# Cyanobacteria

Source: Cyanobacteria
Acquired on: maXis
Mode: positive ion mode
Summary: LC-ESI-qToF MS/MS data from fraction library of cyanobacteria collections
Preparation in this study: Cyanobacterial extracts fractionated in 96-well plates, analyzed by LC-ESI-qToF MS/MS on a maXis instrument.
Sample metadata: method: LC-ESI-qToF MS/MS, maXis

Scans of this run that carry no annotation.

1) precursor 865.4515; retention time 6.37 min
178.0346 (48%) 290.1204 (20%) 452.2608 (14%) 685.3873 (21%) 686.3876 (23%) 745.4064 (100%) 746.4161 (52%) 805.4279 (58%) 806.4274 (30%) 865.4521 (92%)

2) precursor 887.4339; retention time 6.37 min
263.1191 (13%) 546.2931 (16%) 606.3225 (17%) 649.3463 (18%) 707.3746 (15%) 708.3646 (32%) 767.3873 (25%) 768.3942 (19%) 827.4085 (12%) 887.4330 (100%)

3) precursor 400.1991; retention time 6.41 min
173.9945 (9%) 232.1049 (15%) 260.1349 (11%) 314.1795 (12%) 315.1519 (11%) 321.2442 (11%) 353.1866 (10%) 397.2899 (14%) 398.1708 (14%) 400.2020 (100%)

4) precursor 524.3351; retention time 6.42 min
359.2400 (1%) 382.2346 (14%) 383.2388 (4%) 384.2382 (1%) 480.4831 (1%) 498.4897 (1%) 506.3251 (8%) 507.3317 (5%) 508.3194 (2%) 524.3351 (100%)

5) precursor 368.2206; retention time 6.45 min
189.0738 (4%) 189.1383 (3%) 207.1765 (3%) 306.1908 (3%) 327.2035 (7%) 349.2732 (4%) 350.2754 (3%) 366.1401 (3%) 366.2361 (3%) 368.2198 (100%)

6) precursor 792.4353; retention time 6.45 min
180.1012 (7%) 290.1414 (7%) 371.1877 (7%) 377.2285 (7%) 549.2852 (6%) 582.3148 (8%) 631.8270 (7%) 773.4467 (7%) 777.4482 (6%) 792.4313 (100%)

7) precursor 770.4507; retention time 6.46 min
154.1161 (15%) 154.1443 (15%) 186.1483 (17%) 188.0490 (16%) 464.2304 (20%) 496.2568 (19%) 738.4238 (28%) 767.4483 (17%) 768.4446 (16%) 770.4491 (100%)

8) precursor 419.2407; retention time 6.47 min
179.0663 (58%) 180.0713 (25%) 219.0986 (100%) 247.1304 (24%) 261.1471 (16%) 262.1500 (14%) 273.1445 (25%) 275.1224 (14%) 331.1521 (34%) 419.2406 (29%)

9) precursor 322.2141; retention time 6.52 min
101.0952 (4%) 109.1043 (4%) 149.0960 (4%) 163.1087 (4%) 193.1419 (4%) 221.1169 (4%) 275.2030 (6%) 277.2115 (4%) 279.1182 (4%) 322.2141 (100%)

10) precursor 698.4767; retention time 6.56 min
186.1284 (12%) 242.0711 (12%) 320.1643 (11%) 407.2259 (12%) 630.4346 (14%) 648.4423 (16%) 651.2902 (12%) 685.5054 (11%) 696.3341 (15%) 698.4799 (100%)

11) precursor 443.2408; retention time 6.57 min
243.1343 (16%) 245.1152 (42%) 246.1147 (20%) 285.1455 (36%) 286.1456 (17%) 299.1584 (16%) 357.1661 (28%) 397.1981 (25%) 441.2646 (100%) 443.2474 (18%)

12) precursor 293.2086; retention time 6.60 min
151.1100 (3%) 158.9636 (2%) 196.0960 (2%) 214.8404 (2%) 235.1691 (2%) 277.2166 (5%) 278.2177 (2%) 291.1553 (3%) 291.1945 (7%) 293.2087 (100%)

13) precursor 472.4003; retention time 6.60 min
187.0990 (10%) 316.1172 (10%) 318.0914 (11%) 327.1247 (9%) 335.0738 (10%) 363.1407 (10%) 388.1805 (10%) 396.1816 (11%) 402.2220 (11%) 472.4011 (100%)

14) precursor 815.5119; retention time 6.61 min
134.0978 (8%) 163.1135 (8%) 259.1296 (9%) 279.0981 (9%) 313.2747 (12%) 355.3060 (12%) 411.2007 (8%) 453.2405 (8%) 515.3152 (8%) 815.5090 (100%)

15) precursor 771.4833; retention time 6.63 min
301.1740 (10%) 376.2586 (10%) 391.1743 (10%) 419.2348 (10%) 496.2499 (12%) 673.3348 (12%) 686.3757 (11%) 738.4050 (12%) 739.4345 (13%) 771.4840 (100%)

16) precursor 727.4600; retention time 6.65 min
125.0371 (6%) 163.1478 (5%) 164.9449 (5%) 174.0915 (6%) 244.1376 (5%) 263.0722 (6%) 350.6988 (5%) 479.2421 (6%) 642.3455 (5%) 727.4532 (100%)

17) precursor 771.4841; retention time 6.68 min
187.1509 (6%) 258.0703 (5%) 381.2438 (5%) 464.2283 (7%) 465.2323 (6%) 496.2661 (9%) 738.4368 (6%) 769.3973 (6%) 769.4719 (5%) 771.4857 (100%)

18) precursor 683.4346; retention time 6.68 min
183.1038 (5%) 216.0997 (5%) 243.1469 (6%) 245.1029 (5%) 268.0901 (8%) 325.1372 (5%) 468.1961 (9%) 680.3541 (35%) 681.3479 (21%) 683.4319 (100%)

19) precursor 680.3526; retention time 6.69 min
121.0699 (11%) 137.1387 (11%) 177.1274 (18%) 268.0934 (17%) 468.1931 (27%) 469.1964 (19%) 508.3228 (12%) 582.2916 (15%) 678.4738 (15%) 680.3495 (100%)

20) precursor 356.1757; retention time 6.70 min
135.1233 (3%) 154.0826 (4%) 212.0377 (3%) 223.1491 (3%) 245.1374 (3%) 264.1262 (3%) 275.1690 (3%) 313.2016 (3%) 323.7000 (3%) 356.1754 (100%)

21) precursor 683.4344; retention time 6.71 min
239.2494 (3%) 348.2834 (4%) 356.1747 (6%) 357.1789 (4%) 469.1997 (5%) 581.2809 (4%) 667.9496 (3%) 680.3483 (10%) 681.3516 (12%) 683.4333 (100%)

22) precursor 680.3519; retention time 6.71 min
235.1328 (14%) 343.2180 (14%) 345.2001 (37%) 348.2922 (15%) 468.2001 (18%) 480.2437 (14%) 597.3316 (16%) 664.4615 (18%) 678.4738 (17%) 680.3530 (100%)

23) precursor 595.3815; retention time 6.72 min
81.0673 (7%) 136.1083 (6%) 200.1021 (6%) 238.0595 (6%) 261.1201 (9%) 263.1209 (17%) 277.1435 (6%) 287.1457 (6%) 591.4268 (6%) 595.3815 (100%)

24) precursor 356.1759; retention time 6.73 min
133.0652 (1%) 191.0648 (2%) 214.1819 (2%) 223.0837 (1%) 224.1402 (1%) 230.8675 (1%) 248.0942 (1%) 321.2429 (1%) 353.6690 (1%) 356.1754 (100%)

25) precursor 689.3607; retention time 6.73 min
356.1761 (100%) 357.1786 (20%) 358.1726 (23%) 359.1755 (6%) 482.2139 (4%)

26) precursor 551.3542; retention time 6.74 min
140.1078 (9%) 213.1172 (10%) 221.1527 (8%) 233.1107 (8%) 301.1882 (9%) 331.2454 (8%) 355.6705 (9%) 526.9836 (9%) 528.1722 (11%) 551.3551 (100%)

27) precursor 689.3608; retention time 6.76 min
356.1758 (100%) 357.1790 (26%) 358.1730 (26%) 359.1753 (5%) 480.2464 (4%) 482.2163 (28%) 577.2874 (4%) 595.2982 (9%)

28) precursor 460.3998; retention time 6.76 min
102.0541 (7%) 129.0890 (7%) 142.0748 (7%) 200.0993 (7%) 309.2551 (7%) 348.2143 (7%) 354.7028 (10%) 358.1692 (9%) 414.3149 (7%) 460.3991 (100%)

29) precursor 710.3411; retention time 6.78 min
196.1687 (4%) 220.9395 (4%) 377.2248 (4%) 459.1926 (4%) 467.3704 (4%) 497.2442 (4%) 593.2613 (4%) 611.2740 (8%) 684.3496 (4%) 710.3414 (100%)

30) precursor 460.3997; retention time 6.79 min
147.1147 (6%) 201.1451 (6%) 227.2168 (5%) 236.1464 (8%) 324.9616 (5%) 356.1886 (5%) 356.6846 (6%) 358.1746 (7%) 364.8005 (6%) 460.3992 (100%)

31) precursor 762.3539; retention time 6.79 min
130.0859 (5%) 186.1395 (6%) 321.1136 (7%) 344.2700 (4%) 374.2234 (5%) 482.2086 (11%) 694.3657 (100%) 695.3733 (38%) 696.3712 (6%) 716.3538 (13%)

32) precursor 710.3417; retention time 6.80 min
266.1158 (2%) 360.2177 (2%) 375.2442 (2%) 378.2637 (1%) 538.9963 (2%) 593.2570 (2%) 611.2787 (2%) 612.2660 (1%) 641.4539 (1%) 710.3411 (100%)

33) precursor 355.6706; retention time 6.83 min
165.0960 (4%) 207.0991 (4%) 217.0076 (4%) 239.1014 (4%) 277.1764 (5%) 279.1913 (6%) 288.9222 (4%) 313.2963 (4%) 341.2225 (4%) 355.6704 (100%)

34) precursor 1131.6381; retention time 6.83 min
694.3663 (100%) 695.3700 (42%) 696.3710 (12%)

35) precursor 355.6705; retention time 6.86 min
132.9984 (18%) 170.1515 (18%) 205.1361 (18%) 214.0477 (18%) 239.1445 (18%) 251.1252 (19%) 289.1319 (19%) 319.1502 (17%) 331.2957 (18%) 355.6701 (100%)

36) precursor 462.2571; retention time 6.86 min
111.0400 (3%) 362.1835 (7%) 363.1874 (8%) 364.1806 (4%) 377.1874 (3%) 460.2567 (49%) 460.3983 (100%) 462.2570 (13%)

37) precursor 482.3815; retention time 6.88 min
335.2633 (12%) 359.2033 (9%) 395.3073 (41%) 396.3046 (14%) 454.3090 (11%) 461.2415 (17%) 474.3664 (10%) 479.2587 (26%) 480.2675 (19%) 482.3771 (100%)

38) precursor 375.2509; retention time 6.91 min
133.0581 (14%) 250.1766 (10%) 258.1373 (10%) 274.1395 (10%) 336.2042 (10%) 345.1897 (10%) 355.6710 (40%) 356.1654 (16%) 359.2108 (12%) 375.2507 (100%)

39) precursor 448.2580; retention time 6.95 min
133.0756 (3%) 159.0908 (3%) 240.1828 (3%) 337.2305 (3%) 350.1846 (5%) 379.2204 (4%) 400.2368 (3%) 406.9982 (3%) 446.2407 (15%) 448.2578 (100%)

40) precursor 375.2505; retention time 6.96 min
178.1380 (8%) 185.0602 (8%) 194.1111 (7%) 250.8761 (7%) 259.1329 (7%) 316.6732 (7%) 355.6648 (17%) 356.1715 (17%) 373.2320 (11%) 375.2488 (100%)

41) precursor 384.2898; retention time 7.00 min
100.0791 (66%) 147.1133 (95%) 169.9672 (66%) 213.1692 (67%) 221.1243 (90%) 307.1397 (77%) 319.2213 (72%) 341.1122 (74%) 342.2084 (90%) 384.2927 (100%)

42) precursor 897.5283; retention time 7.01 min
362.1852 (12%) 363.1881 (5%) 460.2592 (100%) 461.2616 (27%) 462.2567 (34%) 463.2583 (6%)

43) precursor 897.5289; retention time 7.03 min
362.1846 (21%) 363.1891 (3%) 364.1816 (5%) 460.2589 (100%) 461.2619 (29%) 462.2561 (34%) 463.2585 (8%)

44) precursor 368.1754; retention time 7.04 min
113.0582 (4%) 181.0961 (4%) 221.1256 (5%) 235.0653 (4%) 271.1751 (4%) 301.1774 (4%) 305.0270 (4%) 342.2488 (4%) 365.3011 (4%) 368.1747 (100%)

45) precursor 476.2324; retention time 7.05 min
123.0789 (16%) 221.1927 (22%) 240.0546 (19%) 341.2069 (100%) 359.2158 (16%) 379.1746 (36%) 440.2736 (21%) 461.2510 (62%) 462.2644 (24%) 476.2322 (41%)

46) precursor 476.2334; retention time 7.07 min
193.0892 (11%) 221.1893 (20%) 240.0600 (25%) 327.1075 (12%) 341.2086 (100%) 342.2115 (21%) 379.1659 (14%) 380.1862 (23%) 461.2512 (88%) 476.2360 (33%)

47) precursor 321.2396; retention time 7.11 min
122.0728 (6%) 132.0796 (9%) 149.1299 (9%) 222.1568 (6%) 227.1805 (12%) 237.1613 (14%) 301.2157 (8%) 319.1537 (12%) 319.2235 (47%) 321.2397 (100%)

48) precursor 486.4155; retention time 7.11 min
124.0732 (7%) 133.0833 (6%) 171.0431 (6%) 188.1050 (6%) 213.0907 (7%) 247.1073 (6%) 367.2256 (8%) 453.2703 (6%) 479.8265 (6%) 486.4149 (100%)

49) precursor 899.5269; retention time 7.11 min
327.0599 (6%) 362.1868 (10%) 363.1957 (7%) 364.1807 (9%) 460.2586 (100%) 461.2614 (36%) 462.2572 (36%) 463.2678 (7%) 479.2579 (6%) 613.3780 (6%)

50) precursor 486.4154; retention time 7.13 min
133.0880 (2%) 226.9577 (2%) 232.1330 (2%) 236.1469 (3%) 245.1403 (2%) 385.9956 (2%) 446.6842 (2%) 447.1681 (2%) 483.3752 (2%) 486.4137 (100%)

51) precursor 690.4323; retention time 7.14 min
197.1174 (9%) 359.2130 (8%) 376.2309 (9%) 480.2444 (15%) 482.2132 (100%) 483.2254 (19%) 577.2870 (18%) 595.2982 (45%) 650.3712 (8%) 690.4320 (11%)

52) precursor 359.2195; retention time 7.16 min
195.0994 (6%) 231.1351 (50%) 232.1384 (7%) 271.1646 (6%) 272.1743 (100%) 273.1772 (13%) 289.1793 (7%) 313.1771 (37%) 314.1836 (6%) 359.2178 (43%)

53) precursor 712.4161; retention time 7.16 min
137.1014 (7%) 148.9647 (6%) 303.2040 (12%) 375.2056 (9%) 375.2593 (17%) 442.8727 (7%) 688.7397 (8%) 709.3760 (10%) 710.3406 (18%) 712.4144 (100%)

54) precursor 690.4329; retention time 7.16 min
197.1148 (17%) 268.0910 (19%) 359.2241 (30%) 381.1792 (16%) 480.2467 (27%) 482.2154 (100%) 483.2201 (28%) 577.2964 (33%) 595.2958 (36%) 690.4228 (15%)

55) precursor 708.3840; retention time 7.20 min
95.0507 (12%) 231.0607 (12%) 320.9231 (12%) 366.2878 (13%) 375.2091 (15%) 482.2105 (22%) 483.2168 (13%) 595.2993 (15%) 705.4355 (14%) 708.3814 (100%)

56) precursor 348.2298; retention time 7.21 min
149.1348 (11%) 191.1064 (10%) 223.0744 (9%) 260.1681 (14%) 268.2171 (9%) 270.3133 (19%) 302.7198 (10%) 330.2639 (9%) 346.1958 (9%) 348.2286 (100%)

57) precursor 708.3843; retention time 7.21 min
360.2352 (5%) 370.1643 (6%) 376.2161 (5%) 381.1775 (5%) 482.2187 (16%) 483.2170 (11%) 595.2958 (13%) 680.3556 (8%) 704.4320 (7%) 708.3809 (100%)

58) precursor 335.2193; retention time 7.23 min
206.1280 (41%) 234.1572 (16%) 235.1302 (100%) 236.1331 (22%) 249.1455 (27%) 274.1536 (16%) 275.1613 (58%) 317.2137 (19%) 333.2037 (22%) 335.2192 (86%)

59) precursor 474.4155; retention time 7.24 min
147.9995 (6%) 158.9652 (6%) 236.1458 (9%) 247.1292 (7%) 252.1164 (6%) 307.6955 (9%) 431.2889 (6%) 452.1523 (5%) 472.2619 (5%) 474.4118 (100%)

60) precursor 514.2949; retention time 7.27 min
122.0597 (9%) 170.1152 (9%) 232.1422 (11%) 234.0718 (11%) 313.6841 (9%) 323.2130 (10%) 432.2162 (100%) 433.2220 (15%) 481.5679 (9%) 514.2969 (18%)

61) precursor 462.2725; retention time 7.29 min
191.0262 (10%) 235.0960 (10%) 349.2843 (8%) 359.3129 (9%) 362.1844 (10%) 421.4752 (11%) 460.2574 (38%) 460.3398 (9%) 460.3979 (34%) 462.2730 (100%)

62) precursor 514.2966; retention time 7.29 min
240.1829 (9%) 269.1895 (16%) 314.1989 (9%) 316.2201 (13%) 336.2279 (14%) 432.2173 (100%) 433.2231 (29%) 434.2208 (10%) 512.3358 (10%) 514.2996 (53%)

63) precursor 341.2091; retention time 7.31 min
91.0518 (5%) 139.0848 (5%) 161.0953 (5%) 168.8637 (4%) 275.2100 (5%) 291.0948 (5%) 293.2054 (5%) 302.6889 (5%) 338.7051 (4%) 341.2095 (100%)

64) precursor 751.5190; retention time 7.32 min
226.9467 (7%) 246.1448 (7%) 321.1730 (8%) 329.2449 (9%) 377.2632 (8%) 417.2853 (8%) 434.2709 (9%) 460.2608 (7%) 696.8495 (10%) 751.5181 (100%)

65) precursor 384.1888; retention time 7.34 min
105.0738 (4%) 225.1633 (3%) 317.9071 (3%) 328.1625 (3%) 341.7081 (4%) 363.1790 (3%) 364.7928 (4%) 380.0110 (3%) 382.1914 (100%) 384.1879 (57%)

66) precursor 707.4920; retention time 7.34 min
268.0971 (5%) 349.1817 (8%) 359.2218 (5%) 377.2339 (17%) 382.1891 (21%) 383.1977 (11%) 384.1905 (10%) 482.2103 (12%) 483.2140 (7%) 707.4899 (100%)

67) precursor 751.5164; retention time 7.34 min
131.0911 (7%) 191.1115 (7%) 219.0236 (8%) 385.2142 (7%) 388.2593 (7%) 393.2071 (14%) 415.2469 (7%) 570.8822 (8%) 749.3912 (8%) 751.5230 (100%)

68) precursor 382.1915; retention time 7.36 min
265.1166 (1%) 279.1564 (1%) 382.1914 (100%)

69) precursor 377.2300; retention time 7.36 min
151.1492 (7%) 191.1004 (6%) 205.1617 (6%) 249.1389 (6%) 302.1558 (7%) 331.2667 (6%) 357.8617 (6%) 365.9948 (7%) 375.2510 (7%) 377.2296 (100%)

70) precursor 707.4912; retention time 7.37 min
346.1963 (6%) 347.2485 (7%) 348.2887 (18%) 349.1772 (11%) 350.1724 (6%) 382.1902 (28%) 383.1938 (11%) 384.1923 (16%) 482.2113 (13%) 707.4886 (100%)

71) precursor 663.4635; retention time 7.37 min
178.0955 (5%) 181.0158 (5%) 226.9496 (5%) 307.2349 (5%) 317.2046 (9%) 341.2629 (5%) 343.2291 (6%) 383.0100 (6%) 465.2296 (6%) 663.4652 (100%)

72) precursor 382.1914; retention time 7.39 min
147.0807 (3%) 197.1341 (2%) 217.1599 (2%) 226.9465 (2%) 255.1242 (2%) 296.8649 (2%) 317.1796 (2%) 345.2414 (3%) 361.2202 (2%) 382.1896 (100%)

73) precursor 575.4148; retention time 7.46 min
161.0952 (3%) 255.1179 (3%) 278.9218 (3%) 347.1782 (3%) 393.2159 (5%) 398.2242 (4%) 413.3753 (5%) 414.1683 (3%) 493.7725 (3%) 575.4127 (100%)

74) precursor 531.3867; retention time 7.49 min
117.0911 (5%) 134.0816 (5%) 158.9752 (6%) 176.1063 (5%) 216.1287 (7%) 235.1720 (5%) 330.1770 (5%) 367.7748 (7%) 459.2984 (7%) 531.3855 (100%)

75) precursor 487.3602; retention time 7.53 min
157.1071 (2%) 275.0003 (2%) 302.1489 (3%) 308.1497 (3%) 330.1483 (3%) 359.2223 (2%) 418.8790 (2%) 420.2503 (2%) 458.3524 (3%) 487.3600 (100%)

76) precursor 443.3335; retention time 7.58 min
129.0594 (2%) 134.1047 (2%) 174.1284 (2%) 223.1487 (2%) 386.2537 (2%) 413.8809 (2%) 425.3246 (3%) 439.7203 (2%) 441.2722 (3%) 443.3336 (100%)

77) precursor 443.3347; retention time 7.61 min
123.0842 (1%) 170.0970 (1%) 281.0733 (1%) 288.9177 (1%) 321.9830 (1%) 393.2477 (1%) 395.1946 (1%) 396.1997 (1%) 441.2900 (1%) 443.3349 (100%)

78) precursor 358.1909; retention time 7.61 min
161.0927 (4%) 164.9246 (4%) 173.0192 (4%) 188.9877 (4%) 189.1163 (5%) 239.2768 (4%) 283.2498 (4%) 355.2798 (9%) 355.7413 (5%) 358.1910 (100%)

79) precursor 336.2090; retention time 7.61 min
107.0842 (12%) 109.1006 (9%) 117.0696 (6%) 149.1298 (7%) 177.1284 (11%) 194.0418 (5%) 194.1537 (100%) 195.1586 (19%) 293.2143 (8%) 336.2074 (85%)

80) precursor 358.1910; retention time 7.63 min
90.9284 (2%) 192.0646 (2%) 220.9370 (3%) 235.1064 (2%) 235.1310 (3%) 274.1916 (3%) 288.9273 (4%) 355.2810 (4%) 356.2869 (6%) 358.1906 (100%)

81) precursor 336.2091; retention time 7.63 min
107.0853 (19%) 109.1015 (10%) 135.1185 (8%) 149.1318 (14%) 162.0896 (8%) 177.1276 (10%) 194.1537 (100%) 195.1600 (10%) 235.1251 (8%) 336.2093 (79%)

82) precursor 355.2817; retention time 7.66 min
165.1304 (2%) 258.9010 (1%) 267.1947 (1%) 271.1785 (1%) 288.9239 (2%) 331.3009 (2%) 335.2754 (1%) 353.0625 (1%) 353.1707 (2%) 355.2828 (100%)

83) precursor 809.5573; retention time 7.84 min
250.9453 (9%) 313.2725 (12%) 373.1226 (9%) 497.2949 (9%) 513.3472 (12%) 520.2788 (9%) 543.4618 (10%) 611.4127 (10%) 756.2126 (9%) 809.5573 (100%)

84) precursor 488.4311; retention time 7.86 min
160.1116 (3%) 288.9214 (5%) 308.9083 (3%) 328.8044 (3%) 360.2354 (5%) 383.1348 (4%) 396.1620 (4%) 405.2695 (6%) 437.3407 (4%) 488.4306 (100%)

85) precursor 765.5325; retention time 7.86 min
226.9498 (32%) 250.1547 (10%) 347.2675 (11%) 358.2196 (10%) 365.8502 (12%) 557.3860 (10%) 557.8560 (10%) 591.5070 (16%) 680.3823 (9%) 765.5338 (100%)

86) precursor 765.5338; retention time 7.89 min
119.0723 (9%) 135.1139 (9%) 226.9519 (14%) 273.1914 (10%) 347.1822 (9%) 375.9346 (9%) 423.2095 (9%) 451.3022 (10%) 479.7569 (9%) 765.5312 (100%)

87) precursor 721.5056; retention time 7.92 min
123.1173 (5%) 152.0456 (6%) 174.0943 (5%) 248.2067 (5%) 285.1768 (9%) 332.0314 (5%) 495.3664 (7%) 685.5417 (5%) 718.4146 (5%) 721.5044 (100%)

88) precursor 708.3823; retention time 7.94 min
264.0948 (7%) 311.7095 (6%) 374.3058 (5%) 385.1624 (8%) 386.1660 (9%) 411.3340 (5%) 496.2303 (20%) 497.2327 (6%) 591.3091 (12%) 708.3808 (100%)

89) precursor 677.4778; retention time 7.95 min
127.0348 (4%) 158.9929 (4%) 333.2148 (4%) 338.1851 (4%) 343.2275 (4%) 374.3077 (4%) 393.2319 (4%) 470.2745 (4%) 657.4251 (4%) 677.4808 (100%)

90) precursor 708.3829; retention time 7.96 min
255.0737 (2%) 273.1783 (3%) 372.2620 (3%) 385.1654 (3%) 496.2288 (8%) 497.2293 (3%) 591.3064 (4%) 609.3118 (4%) 650.3971 (2%) 708.3815 (100%)

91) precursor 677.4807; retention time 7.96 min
158.9604 (5%) 272.1332 (5%) 319.1931 (5%) 324.1906 (5%) 343.2275 (7%) 404.7050 (5%) 518.3382 (6%) 648.9564 (7%) 675.8373 (5%) 677.4803 (100%)

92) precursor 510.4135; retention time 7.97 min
133.0862 (11%) 221.2769 (12%) 295.2729 (11%) 362.6823 (11%) 404.6609 (12%) 423.3447 (23%) 424.3461 (18%) 453.7369 (11%) 508.2995 (12%) 510.4093 (100%)

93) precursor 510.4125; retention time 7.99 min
145.0651 (11%) 264.1033 (10%) 316.8149 (9%) 407.3531 (14%) 408.3605 (12%) 423.3481 (22%) 423.3978 (9%) 424.3462 (32%) 508.4664 (9%) 510.4124 (100%)

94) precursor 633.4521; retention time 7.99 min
148.0867 (5%) 204.9223 (4%) 265.0291 (4%) 313.2780 (5%) 335.2479 (5%) 350.6806 (4%) 487.3898 (4%) 495.3929 (4%) 609.4166 (5%) 633.4531 (100%)

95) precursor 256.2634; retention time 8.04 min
93.9537 (2%) 116.1070 (1%) 119.0852 (1%) 120.0340 (2%) 131.1069 (2%) 141.0563 (1%) 195.9121 (1%) 211.0589 (1%) 219.2072 (2%) 256.2631 (100%)

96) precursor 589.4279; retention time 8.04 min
220.1648 (6%) 263.1236 (8%) 315.2402 (6%) 331.2412 (8%) 333.2445 (6%) 335.2583 (6%) 423.3525 (5%) 477.2271 (5%) 559.8365 (5%) 589.4287 (100%)

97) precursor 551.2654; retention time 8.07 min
237.1388 (11%) 421.2381 (12%) 436.2257 (13%) 446.2188 (13%) 463.2151 (19%) 523.2679 (10%) 524.2733 (11%) 533.2545 (10%) 534.2554 (17%) 551.2653 (100%)

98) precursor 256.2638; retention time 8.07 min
88.0927 (9%) 116.1047 (10%) 168.0344 (8%) 178.9944 (8%) 179.0530 (12%) 188.9877 (9%) 208.1803 (9%) 222.1331 (9%) 233.0497 (8%) 256.2628 (100%)

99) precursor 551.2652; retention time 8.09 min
163.1530 (11%) 435.2284 (14%) 449.2346 (12%) 495.2776 (13%) 523.2241 (11%) 527.9794 (17%) 533.2579 (20%) 534.2547 (12%) 549.3051 (12%) 551.2669 (100%)

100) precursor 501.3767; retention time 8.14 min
158.9692 (5%) 177.1088 (4%) 187.1126 (5%) 226.9480 (5%) 274.2679 (5%) 288.0903 (5%) 303.2025 (4%) 305.1591 (4%) 325.1298 (6%) 501.3756 (100%)

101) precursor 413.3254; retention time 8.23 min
185.1387 (8%) 205.0833 (13%) 211.0648 (7%) 236.1499 (7%) 254.1557 (12%) 325.1084 (8%) 371.1765 (7%) 411.2431 (11%) 411.2914 (8%) 413.3248 (100%)

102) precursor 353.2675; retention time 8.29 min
110.0335 (11%) 177.1236 (14%) 221.1146 (41%) 226.2157 (12%) 235.1321 (20%) 331.2977 (20%) 333.2339 (15%) 351.2026 (12%) 351.2493 (25%) 353.2661 (100%)

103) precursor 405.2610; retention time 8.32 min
147.1146 (7%) 157.0938 (8%) 195.1217 (9%) 248.1001 (7%) 248.1408 (7%) 268.7291 (7%) 372.2351 (9%) 375.7453 (10%) 403.2365 (11%) 405.2607 (100%)

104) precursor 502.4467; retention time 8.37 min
94.0753 (9%) 131.0887 (10%) 190.1030 (9%) 197.0252 (8%) 218.1407 (13%) 260.1559 (11%) 301.1809 (11%) 377.3211 (9%) 471.6783 (10%) 502.4472 (100%)

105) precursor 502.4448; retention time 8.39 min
303.1980 (4%) 372.2927 (5%) 399.2498 (5%) 400.1292 (5%) 464.7704 (4%) 486.3971 (6%) 499.3321 (5%) 500.2331 (5%) 500.4417 (5%) 502.4473 (100%)

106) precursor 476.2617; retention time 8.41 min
310.7016 (6%) 346.2072 (7%) 416.2426 (15%) 433.1921 (6%) 461.4080 (8%) 473.3004 (6%) 473.3914 (11%) 474.0497 (7%) 474.2231 (6%) 476.2614 (100%)

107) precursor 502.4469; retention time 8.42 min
157.1436 (9%) 195.0994 (8%) 275.1255 (8%) 370.8884 (8%) 421.2011 (8%) 424.7090 (8%) 439.8871 (8%) 454.0670 (7%) 483.3641 (8%) 502.4440 (100%)

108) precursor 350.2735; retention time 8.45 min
123.1151 (28%) 145.0626 (32%) 177.0160 (26%) 249.1455 (25%) 259.1711 (26%) 275.2708 (26%) 284.2051 (28%) 302.2075 (25%) 348.2831 (30%) 350.2743 (100%)

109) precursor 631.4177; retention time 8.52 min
179.1940 (2%) 203.0549 (4%) 226.9453 (3%) 333.2036 (2%) 345.2440 (3%) 362.9274 (2%) 413.0349 (2%) 628.9031 (2%) 629.3801 (3%) 631.4177 (100%)

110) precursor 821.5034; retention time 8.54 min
226.9464 (13%) 497.3041 (10%) 569.3177 (11%) 628.3792 (8%) 640.3668 (11%) 679.3990 (13%) 775.4648 (10%) 777.4531 (8%) 819.4969 (11%) 821.4999 (100%)

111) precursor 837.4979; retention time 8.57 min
343.1350 (6%) 383.1647 (7%) 497.3069 (13%) 498.3129 (6%) 569.3307 (10%) 639.3699 (12%) 679.4000 (22%) 680.4053 (8%) 803.4884 (7%) 837.4944 (100%)

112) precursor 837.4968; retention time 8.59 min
343.1337 (7%) 497.3072 (11%) 569.3276 (6%) 639.3698 (9%) 640.3699 (6%) 679.4031 (10%) 680.4034 (6%) 803.4879 (5%) 819.4872 (5%) 837.4965 (100%)

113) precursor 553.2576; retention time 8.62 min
136.1150 (10%) 163.0715 (11%) 266.1739 (10%) 300.1626 (9%) 323.6886 (10%) 347.1707 (11%) 360.8836 (10%) 475.3331 (9%) 544.5199 (11%) 553.2560 (100%)

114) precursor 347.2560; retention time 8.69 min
203.1567 (4%) 205.1588 (4%) 215.0942 (6%) 277.1729 (5%) 295.8816 (4%) 298.1111 (4%) 303.2381 (6%) 324.2081 (5%) 345.2392 (60%) 347.2556 (100%)

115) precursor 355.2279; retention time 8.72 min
108.9962 (6%) 178.0683 (9%) 200.0623 (6%) 231.2119 (5%) 250.7340 (6%) 268.2040 (7%) 288.9257 (11%) 331.3022 (10%) 353.2685 (8%) 355.2259 (100%)

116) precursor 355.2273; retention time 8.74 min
167.1042 (5%) 167.1506 (6%) 169.9697 (6%) 178.0715 (5%) 179.9328 (9%) 288.9207 (11%) 331.3135 (9%) 335.6750 (6%) 353.2631 (6%) 355.2261 (100%)

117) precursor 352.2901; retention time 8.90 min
111.0610 (19%) 147.1207 (19%) 149.1349 (17%) 159.1135 (15%) 181.0454 (17%) 331.3034 (41%) 332.3110 (16%) 333.2803 (20%) 350.6808 (19%) 352.2878 (100%)

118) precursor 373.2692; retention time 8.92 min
157.0115 (5%) 227.1056 (4%) 309.2127 (4%) 311.0564 (6%) 319.2356 (4%) 344.2550 (4%) 353.1710 (5%) 371.1603 (7%) 371.2550 (6%) 373.2682 (100%)
